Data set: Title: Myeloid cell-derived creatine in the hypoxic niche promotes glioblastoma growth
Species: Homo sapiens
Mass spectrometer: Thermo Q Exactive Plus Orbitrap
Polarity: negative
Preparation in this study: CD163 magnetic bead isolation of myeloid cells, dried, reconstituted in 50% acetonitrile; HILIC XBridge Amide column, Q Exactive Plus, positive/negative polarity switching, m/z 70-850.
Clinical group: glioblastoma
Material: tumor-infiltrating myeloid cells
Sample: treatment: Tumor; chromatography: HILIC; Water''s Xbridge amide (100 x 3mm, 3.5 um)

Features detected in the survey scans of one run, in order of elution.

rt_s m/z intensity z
995 118.0228 2.4e4 -
995 335.0516 1.9e4 -
995 75.0282 1.6e4 -
997 123.9020 2.6e4 -
999 91.0313 6.7e4 -
999 119.0497 4.2e4 -
999 146.0249 1.7e4 -
999 154.9505 1.5e4 -
1001 119.0706 8.8e4 -
1001 325.1849 2.2e4 -
1001 100.0402 1.6e4 -
1003 118.9889 3.5e4 -
1003 89.0020 2.2e4 -
1003 278.9867 2.0e4 -
1003 198.9834 1.8e4 -
1007 145.0700 2.4e4 -
1007 194.9886 2.2e4 -
1007 176.9360 2.2e4 -
1007 241.0306 1.9e4 -
1007 412.9581 1.6e4 -
1009 119.1718 1.1e5 -
1009 89.1132 2.6e4 -
1009 88.0124 2.4e4 -
1009 94.0298 2.0e4 -
1009 106.0227 1.5e4 -
1012 118.8973 7.1e4 -
1013 132.8679 1.1e5 -
1013 151.0514 2.5e4 -
1013 320.0481 2.5e4 -
1015 82.0301 2.5e4 -
1015 287.9117 2.0e4 -
1015 138.9876 1.9e4 -
1015 172.0615 1.7e4 -
1015 116.9287 1.4e4 -
1015 157.0617 1.2e4 -
1017 96.0091 2.5e4 -
1017 327.1143 2.1e4 -
1017 174.0410 2.1e4 -
1017 144.0126 1.9e4 -
1017 96.9951 1.2e4 -
1019 120.0566 2.8e4 -
1019 149.0609 2.7e4 -
1019 96.9599 1.8e4 -
1019 99.0087 1.8e4 -
1019 100.9856 1.6e4 -
1019 219.0077 1.4e4 -
1021 91.0313 6.4e4 -
1021 199.1341 2.0e4 -
1021 117.0389 1.7e4 -
1024 313.9313 2.8e4 -
1024 128.0379 2.4e4 -
1024 82.0414 1.6e4 -
1026 165.0670 2.7e4 -
1026 336.9714 2.1e4 -
1026 127.0402 2.0e4 -
1028 256.9610 2.4e4 -
1028 94.0298 1.7e4 -
1028 114.9803 1.6e4 -
1030 134.8654 5.5e4 -
1030 368.9999 2.0e4 -
1032 94.0387 2.4e4 -
1032 222.9682 2.2e4 -
1032 194.9060 2.1e4 -
1034 118.9994 8.7e4 -
1034 119.1717 7.5e4 -
1034 290.8612 1.7e4 -
1034 89.1132 1.6e4 -
1036 74.0330 2.6e4 -
1038 119.0439 2.7e4 -
1038 185.1184 2.5e4 -
1038 214.9496 2.3e4 -
1040 434.2670 3.5e4 -
1040 77.0157 2.9e4 -
1040 268.9014 2.5e4 -
1040 167.0235 2.1e4 -
1040 100.0403 1.6e4 -
1042 119.0816 3.4e4 -
1042 145.0700 2.8e4 -
1042 125.0434 2.3e4 -
1042 294.9036 2.0e4 -
1042 396.9095 1.9e4 -
1042 173.1183 1.8e4 -
1044 87.0202 2.3e4 -
1044 86.0252 2.1e4 -
1046 119.0007 8.9e4 -
1046 257.1144 2.8e4 -
1046 343.9955 2.4e4 -
1046 254.9746 2.0e4 -
1046 278.9866 1.9e4 -
1048 118.9888 3.4e4 -
1048 227.2014 2.8e4 -
1048 269.2487 2.2e4 -
1050 200.9726 1.5e4 -
1052 119.0699 9.0e4 -
1052 158.9946 3.6e4 -
1052 198.9906 3.3e4 -
1052 119.0509 3.0e4 -
1052 120.0125 1.9e4 -
1054 91.0313 6.9e4 -
1054 396.9832 2.3e4 -
1054 151.0515 2.1e4 -
1056 109.0043 1.7e4 -
1058 192.9586 3.5e4 -
1058 84.0094 2.8e4 -
1058 233.9243 2.1e4 -
1058 230.9233 1.6e4 -
1058 76.9700 1.3e4 -
1060 86.0251 1.8e4 -
1060 60.0046 1.7e4 -
1060 217.0111 1.7e4 -
1060 74.0330 1.6e4 -
1060 154.9506 1.6e4 -
1062 242.1763 2.6e4 -
1062 112.9992 2.2e4 -
1062 157.0618 1.9e4 -
1062 155.0462 1.9e4 -
1062 106.0410 1.4e4 -
1064 143.0544 2.8e4 -
1064 99.0086 2.0e4 -
1064 335.0517 1.5e4 -
1066 185.1185 2.3e4 -
1066 118.0228 2.0e4 -
1066 111.0087 1.9e4 -
1066 157.0439 1.9e4 -
1066 96.9600 1.7e4 -
1068 336.9714 2.6e4 -
1068 176.9812 1.7e4 -
1070 118.9992 8.6e4 -
1070 197.9939 2.2e4 -
1070 77.0157 1.7e4 -
1072 369.0003 1.8e4 -
1072 117.0388 1.4e4 -
1074 149.0608 2.2e4 -
1074 170.0460 2.1e4 -
1074 278.9865 1.7e4 -
1076 110.8989 2.9e4 -
1076 120.0165 2.8e4 -
1076 151.0515 2.0e4 -
1076 94.0299 1.9e4 -
1076 89.1134 1.5e4 -
1078 118.8989 6.0e4 -
1078 164.0355 1.7e4 -
1080 119.0698 9.3e4 -
1080 212.9283 2.1e4 -
1080 320.9973 1.9e4 -
1080 171.1391 1.8e4 -
1080 315.2545 1.7e4 -
1080 151.0401 1.6e4 -
1084 396.9825 2.1e4 -
1086 299.0055 3.1e4 -
1086 72.0092 1.5e4 -
1086 63.9925 1.3e4 -
1088 145.0700 2.1e4 -
1092 87.0454 1.9e4 -
1092 298.9322 1.9e4 -
1094 119.0501 3.4e4 -
1094 130.0590 2.5e4 -
1094 133.0507 1.9e4 -
1094 176.9494 1.8e4 -
1096 96.9600 2.0e4 -
1096 103.0311 1.8e4 -
1096 99.0084 1.4e4 -
1098 283.0288 2.0e4 -
1098 100.0401 1.8e4 -
1100 197.0933 2.4e4 -
1100 254.9599 1.8e4 -
1102 119.0436 3.0e4 -
1102 99.0199 2.6e4 -
1102 114.9803 2.3e4 -
1102 94.0387 2.1e4 -
1104 110.0359 2.2e4 -
1104 254.9749 1.9e4 -
1106 173.1183 2.2e4 -
1106 77.0157 1.8e4 -
1106 244.9608 1.5e4 -
1106 112.9993 1.5e4 -
1108 138.0197 2.5e4 -
1108 278.9869 2.0e4 -
1108 138.9876 1.9e4 -
1110 119.0710 7.6e4 -
1110 194.9059 2.3e4 -
1110 159.9925 1.9e4 -
1112 99.0085 2.4e4 -
1112 336.9714 2.1e4 -
1112 119.0539 1.3e4 -
1114 119.1719 9.7e4 -
1114 91.0313 7.9e4 -
1114 115.0513 2.2e4 -
1114 145.0143 1.9e4 -
1114 212.9285 1.9e4 -
1116 215.0150 2.9e4 -
1116 233.9243 2.2e4 -
1116 125.9000 1.6e4 -
1118 88.0124 2.1e4 -
1118 276.9498 2.0e4 -
1118 146.0249 1.7e4 -
1118 123.0563 1.6e4 -
1124 196.9843 1.9e4 -
1128 144.0126 2.2e4 -
1128 94.0387 2.1e4 -
1130 242.1763 1.7e4 -
